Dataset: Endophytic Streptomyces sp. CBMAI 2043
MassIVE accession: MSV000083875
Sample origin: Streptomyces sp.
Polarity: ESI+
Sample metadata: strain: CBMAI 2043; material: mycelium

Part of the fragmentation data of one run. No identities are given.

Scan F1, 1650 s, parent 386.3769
• 386.3809 — 100
• 347.1773 — 1
• 165.1273 — 1
• 127.1128 — 1
• 122.0776 — 1
• 122.0621 — 3
• 120.0843 — 9
• 107.0529 — 1
• 106.0687 — 1
• 104.0522 — 5
• 102.0731 — 4
• 94.0343 — 1
• 93.0356 — 2
• 90.0629 — 1
• 76.0282 — 2
• 75.0257 — 34
• 72.0800 — 1
• 61.0087 — 1

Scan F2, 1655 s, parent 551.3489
• 551.6312 — 13
• 551.3561 — 100

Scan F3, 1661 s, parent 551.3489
• 551.3553 — 100
• 73.0645 — 1

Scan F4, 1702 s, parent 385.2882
• 385.2935 — 100
• 371.0847 — 1
• 210.1517 — 1
• 135.1150 — 1
• 122.0651 — 1
• 120.0835 — 1
• 107.9668 — 3
• 104.0699 — 1
• 104.0523 — 1
• 103.0743 — 1
• 102.0743 — 1
• 101.0420 — 1
• 93.0384 — 2
• 90.9798 — 1
• 90.0386 — 1
• 89.0593 — 1
• 76.0253 — 1
• 75.0257 — 19

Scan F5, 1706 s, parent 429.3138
• 429.3183 — 100
• 391.1965 — 1
• 299.1991 — 2
• 263.0858 — 1
• 227.2887 — 1
• 142.0564 — 1
• 135.0791 — 1
• 119.0863 — 1
• 112.0490 — 2
• 107.9668 — 1
• 95.0866 — 1
• 88.0492 — 1
• 67.0790 — 1
• 64.9753 — 1

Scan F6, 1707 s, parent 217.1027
• 217.1057 — 100
• 205.1258 — 5
• 180.0784 — 5
• 163.1101 — 6
• 149.1201 — 6
• 141.0324 — 11
• 133.0651 — 7
• 128.0643 — 6
• 93.0795 — 2
• 83.0489 — 11
• 55.0541 — 8
• 55.0163 — 7

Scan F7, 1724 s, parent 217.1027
• 217.1040 — 100
• 205.9378 — 5
• 205.1228 — 21
• 203.1447 — 22
• 191.1696 — 4
• 179.0446 — 1
• 177.1348 — 5
• 149.0572 — 6
• 136.0838 — 4
• 123.0801 — 5
• 121.1024 — 2
• 119.0828 — 15
• 109.1020 — 5
• 92.0570 — 4

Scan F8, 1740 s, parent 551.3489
• 551.3554 — 100
• 281.0589 — 1
• 200.1016 — 1
• 171.0600 — 1
• 111.0436 — 1
• 89.0595 — 1

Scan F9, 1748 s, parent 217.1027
• 206.1267 — 57
• 203.0760 — 29
• 176.1107 — 78
• 175.1261 — 52
• 165.1267 — 90
• 163.0802 — 45
• 159.0845 — 84
• 69.0726 — 81
• 55.0518 — 100

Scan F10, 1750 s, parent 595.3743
• 595.3810 — 100
• 531.2895 — 1
• 527.3655 — 1
• 506.3148 — 2
• 455.0625 — 1
• 441.3337 — 1
• 395.0648 — 1
• 327.1999 — 4
• 323.9669 — 1
• 255.2176 — 2
• 247.0937 — 1
• 232.9781 — 2
• 199.0918 — 1
• 185.1551 — 2
• 155.0113 — 1
• 125.0591 — 1
• 113.1310 — 1
• 89.0578 — 1

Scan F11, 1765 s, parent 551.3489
• 551.3555 — 100
• 380.1351 — 1
• 299.3488 — 1
• 223.1281 — 1
• 133.0854 — 1

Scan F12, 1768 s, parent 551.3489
• 551.3540 — 100
• 425.2175 — 1
• 199.0950 — 1
• 197.1508 — 1
• 87.0441 — 1
• 58.0645 — 1

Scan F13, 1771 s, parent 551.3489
• 551.3549 — 100
• 485.3562 — 1
• 465.2479 — 1
• 287.1491 — 1
• 225.1105 — 1

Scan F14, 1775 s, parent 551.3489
• 551.3563 — 100
• 463.2998 — 1

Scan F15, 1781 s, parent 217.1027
• 217.1049 — 100
• 205.1214 — 34
• 203.1447 — 20
• 175.1081 — 14
• 131.1342 — 1
• 107.0715 — 9
• 95.0865 — 14
• 71.0486 — 16

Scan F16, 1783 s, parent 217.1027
• 217.1039 — 100
• 205.1234 — 15
• 203.1405 — 17
• 191.0724 — 17
• 158.0960 — 5
• 69.0705 — 4

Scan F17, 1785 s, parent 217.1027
• 217.1049 — 100
• 204.9273 — 9
• 203.1427 — 18
• 203.0714 — 20
• 201.0807 — 1
• 201.0514 — 6
• 177.1302 — 12
• 158.0958 — 7
• 147.0838 — 3
• 137.0948 — 14
• 136.0848 — 7
• 135.0826 — 11

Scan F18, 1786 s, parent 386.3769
• 386.3818 — 100
• 369.3704 — 2
• 362.3335 — 5
• 347.2614 — 3
• 345.2381 — 3
• 296.3351 — 2
• 247.0885 — 2
• 184.9799 — 3
• 120.0839 — 15
• 108.0462 — 3
• 104.0532 — 4
• 102.0732 — 6
• 93.0379 — 2
• 90.0351 — 5
• 81.0702 — 3
• 77.0213 — 3
• 76.0250 — 3
• 75.0254 — 57

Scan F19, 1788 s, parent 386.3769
• 386.3811 — 100
• 368.3633 — 2
• 360.2454 — 2
• 347.2533 — 2
• 311.1858 — 1
• 310.3504 — 1
• 296.8125 — 1
• 211.1544 — 2
• 122.0627 — 5
• 121.0695 — 1
• 120.0844 — 3
• 104.0520 — 8
• 102.0730 — 4
• 93.0379 — 3
• 76.0249 — 2
• 75.0260 — 40
• 73.0468 — 1
• 61.0088 — 3

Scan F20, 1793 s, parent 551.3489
• 551.3561 — 100
• 429.1545 — 1
• 427.2088 — 1
• 381.1729 — 1
• 299.3534 — 1
• 296.3657 — 1
• 271.1474 — 1
• 186.0876 — 1
• 133.0862 — 1
• 127.0345 — 1
• 111.0414 — 1
• 57.0703 — 1

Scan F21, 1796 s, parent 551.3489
• 551.3563 — 100
• 469.3389 — 1
• 425.2159 — 1
